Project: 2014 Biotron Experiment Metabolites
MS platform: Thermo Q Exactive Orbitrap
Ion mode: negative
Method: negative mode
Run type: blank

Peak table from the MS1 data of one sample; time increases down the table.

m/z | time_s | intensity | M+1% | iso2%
142.9815 | 952 | 1.3e5 | - | -
112.9724 | 952 | 4.3e4 | - | -
909.5025 | 952 | 2.7e4 | 66 | -
100.9606 | 953 | 7.4e4 | - | -
119.0348 | 953 | 1.7e4 | - | -
140.9861 | 953 | 1.7e5 | - | -
89.0239 | 953 | 1.5e5 | - | -
96.9692 | 953 | 1.3e5 | - | -
93.0075 | 953 | 6.8e4 | - | -
139.0035 | 953 | 1.8e4 | - | -
826.5303 | 953 | 4.5e4 | 45 | -
960.5355 | 954 | 2.5e4 | - | -
562.8975 | 954 | 1.9e4 | - | -
712.5335 | 954 | 2.8e4 | - | -
328.9033 | 955 | 1.8e4 | - | -
329.2330 | 955 | 1.6e4 | - | -
748.5141 | 955 | 2.0e4 | 65 | -
254.9262 | 956 | 2.6e4 | - | -
260.9160 | 956 | 2.1e4 | - | -
892.5466 | 956 | 1.8e5 | 31 | 13
813.5285 | 956 | 1.1e5 | 53 | 43
92.0064 | 957 | 1.4e5 | - | -
959.5342 | 957 | 4.7e4 | - | -
908.5594 | 957 | 3.2e4 | - | -
816.5315 | 957 | 2.5e4 | - | -
100.9606 | 957 | 7.7e4 | - | -
599.0772 | 957 | 2.4e4 | - | -
826.5640 | 957 | 1.6e5 | - | -
271.2276 | 958 | 2.0e4 | - | -
89.0239 | 958 | 1.2e5 | - | -
142.9815 | 959 | 1.1e5 | - | -
840.5483 | 959 | 3.8e4 | - | -
494.9115 | 959 | 2.6e4 | - | -
975.6264 | 959 | 1.6e4 | - | -
426.9236 | 960 | 3.0e4 | - | -
868.5881 | 960 | 2.0e4 | - | -
118.9925 | 960 | 3.6e4 | - | -
357.1896 | 961 | 2.9e4 | - | -
588.8964 | 962 | 2.4e4 | - | -
356.1865 | 962 | 1.0e5 | - | -
142.9815 | 962 | 1.2e5 | - | -
143.0349 | 962 | 1.6e4 | - | -
112.9544 | 963 | 2.4e4 | - | -
113.0167 | 963 | 2.7e4 | - | -
815.4948 | 963 | 2.6e4 | - | -
96.9692 | 964 | 1.2e5 | - | -
974.5706 | 964 | 2.7e4 | 81 | -
140.9861 | 965 | 1.3e5 | - | -
96.9692 | 965 | 1.1e5 | - | -
973.5640 | 965 | 5.3e4 | - | -
987.6075 | 965 | 2.0e4 | - | -
142.9814 | 966 | 1.2e5 | - | -
113.0180 | 966 | 2.4e4 | - | -
937.5894 | 966 | 1.9e4 | - | -
993.3667 | 967 | 1.6e4 | - | -
385.9386 | 967 | 1.8e4 | - | -
140.9861 | 968 | 1.4e5 | - | -
867.5827 | 968 | 3.4e4 | - | -
457.1835 | 968 | 2.8e4 | - | -
841.5509 | 968 | 1.8e4 | - | -
617.0294 | 969 | 1.6e4 | - | -
142.9814 | 969 | 1.2e5 | - | -
90.9807 | 969 | 1.7e4 | - | -
173.9260 | 970 | 1.7e4 | - | -
96.9692 | 970 | 1.2e5 | - | -
87.0082 | 970 | 8.0e4 | - | -
90.9799 | 971 | 1.8e4 | - | -
106.0408 | 971 | 1.4e5 | - | -
112.9535 | 971 | 2.8e4 | - | -
619.0261 | 971 | 1.6e4 | - | -
112.9723 | 972 | 4.1e4 | - | -
832.5077 | 972 | 1.8e5 | - | -
113.0178 | 972 | 2.7e4 | - | -
770.5636 | 972 | 2.1e4 | - | -
429.3036 | 972 | 1.7e4 | - | -
100.9606 | 973 | 8.5e4 | - | -
140.9861 | 973 | 1.5e5 | - | -
112.9823 | 973 | 6.5e4 | - | -
112.9605 | 974 | 1.8e4 | - | -
967.4774 | 975 | 1.6e4 | - | -
142.9815 | 975 | 1.3e5 | - | -
850.4837 | 975 | 2.1e4 | - | -
900.4951 | 976 | 2.3e4 | - | -
113.0170 | 977 | 2.9e4 | - | -
538.1268 | 978 | 3.1e4 | - | -
91.0261 | 978 | 1.9e4 | - | -
100.9606 | 978 | 9.2e4 | - | -
144.9771 | 978 | 7.0e4 | - | -
562.8973 | 978 | 1.8e4 | - | -
967.4773 | 979 | 1.6e4 | - | -
899.4924 | 979 | 4.5e4 | - | -
148.9186 | 979 | 2.3e4 | - | -
112.9539 | 980 | 2.7e4 | - | -
104.9536 | 982 | 8.3e4 | - | -
96.9692 | 982 | 1.2e5 | - | -
239.0598 | 982 | 2.0e4 | - | -
142.9816 | 983 | 1.5e5 | - | -
144.9772 | 983 | 7.0e4 | - | -
601.1689 | 983 | 1.7e4 | - | -
534.1849 | 983 | 5.8e4 | - | -
295.2273 | 984 | 1.6e4 | - | -
96.9692 | 985 | 1.2e5 | - | -
98.9553 | 985 | 8.1e4 | - | -
925.6627 | 985 | 1.6e4 | - | -
863.5556 | 986 | 1.6e4 | - | -
90.9937 | 986 | 2.7e4 | - | -
816.5748 | 986 | 1.8e4 | - | -
112.9540 | 987 | 2.9e4 | - | -
144.9771 | 987 | 7.0e4 | - | -
778.5604 | 989 | 2.8e4 | - | -
854.5938 | 989 | 2.0e4 | - | -
407.2027 | 989 | 7.2e4 | - | -
227.0773 | 989 | 2.1e4 | - | -
760.5496 | 989 | 1.7e4 | - | -
744.9540 | 990 | 2.7e4 | - | -
142.9815 | 990 | 1.5e5 | - | -
758.5409 | 990 | 1.1e5 | - | -
100.9606 | 991 | 8.5e4 | - | -
408.2062 | 991 | 1.9e4 | - | -
791.5995 | 991 | 1.9e4 | - | -
87.0082 | 991 | 7.6e4 | - | -
759.5468 | 992 | 5.4e4 | - | -
332.0601 | 992 | 1.8e4 | - | -
901.5937 | 992 | 3.1e4 | - | -
626.9720 | 993 | 2.7e4 | - | -
144.9771 | 993 | 7.8e4 | - | -
100.9606 | 993 | 8.8e4 | - | -
858.6750 | 994 | 3.6e4 | - | -
624.9737 | 994 | 2.4e4 | - | -
828.5746 | 994 | 5.9e4 | - | -
98.9715 | 994 | 4.5e4 | - | -
113.0178 | 994 | 2.9e4 | - | -
96.9692 | 995 | 1.3e5 | - | -
297.2431 | 995 | 2.8e4 | - | -
788.5820 | 995 | 6.2e4 | - | -
328.9033 | 995 | 1.9e4 | - | -
140.9861 | 996 | 1.6e5 | - | -
142.9816 | 996 | 1.4e5 | - | -
622.4400 | 996 | 1.4e5 | 29 | -
90.9804 | 996 | 1.9e4 | - | -
611.4088 | 997 | 1.9e4 | 51 | -
100.9606 | 997 | 9.5e4 | - | -
710.4769 | 997 | 1.8e4 | - | -
786.5751 | 997 | 8.6e4 | - | -
967.5697 | 998 | 6.9e4 | - | -
860.6355 | 998 | 3.0e4 | - | -
834.6117 | 998 | 3.8e4 | - | -
859.6866 | 998 | 2.1e4 | - | -
112.9724 | 999 | 4.4e4 | - | -
154.0622 | 999 | 1.7e4 | - | -
787.5758 | 999 | 4.9e4 | - | -
104.9536 | 999 | 9.7e4 | - | -
487.4012 | 999 | 2.9e4 | - | -
100.9607 | 1000 | 9.7e4 | - | -
142.9816 | 1000 | 1.7e5 | - | -
968.5762 | 1000 | 3.1e4 | - | -
573.4337 | 1000 | 1.9e4 | - | -
250.9647 | 1000 | 2.4e4 | - | -
385.9385 | 1000 | 1.8e4 | - | -
98.9553 | 1001 | 9.4e4 | - | -
113.0165 | 1001 | 2.5e4 | - | -
845.6120 | 1001 | 2.4e4 | - | -
111.0069 | 1001 | 5.9e4 | - | -
183.9917 | 1002 | 2.5e4 | - | -
112.9536 | 1002 | 3.4e4 | - | -
899.5811 | 1002 | 1.8e5 | - | -
858.6231 | 1002 | 9.6e4 | 61 | -
144.9771 | 1002 | 8.8e4 | - | -
172.9576 | 1002 | 2.7e4 | - | -
90.9802 | 1002 | 2.1e4 | - | -
113.0106 | 1002 | 1.7e4 | - | -
145.9415 | 1003 | 8.5e4 | - | -
966.5644 | 1003 | 1.1e5 | - | -
856.6065 | 1003 | 9.3e4 | - | -
113.0178 | 1003 | 3.0e4 | - | -
140.9805 | 1003 | 1.6e4 | - | -
91.0044 | 1004 | 9.5e4 | - | -
96.9597 | 1004 | 5.0e4 | - | -
971.5930 | 1004 | 2.7e4 | 56 | -
829.5791 | 1004 | 3.1e4 | - | -
142.0507 | 1004 | 1.7e4 | - | -
87.0194 | 1004 | 1.7e4 | - | -
96.9692 | 1004 | 1.3e5 | - | -
486.3978 | 1004 | 7.1e4 | - | -
84.9902 | 1004 | 4.3e4 | - | -
871.5526 | 1004 | 3.2e4 | - | -
758.4966 | 1004 | 2.2e4 | - | -
112.9724 | 1005 | 5.6e4 | - | -
90.9936 | 1005 | 4.1e4 | - | -
240.9110 | 1005 | 2.6e4 | - | -
818.5918 | 1005 | 2.3e4 | - | -
174.0017 | 1005 | 2.3e4 | - | -
83.0357 | 1005 | 3.4e4 | - | -
393.8933 | 1005 | 1.9e4 | - | -
114.0195 | 1005 | 1.6e4 | - | -
857.6748 | 1006 | 6.7e4 | - | -
743.5431 | 1006 | 3.2e4 | - | -
893.4051 | 1006 | 3.1e4 | - | -
498.2151 | 1006 | 2.5e4 | - | -
819.5037 | 1006 | 2.3e4 | 51 | -
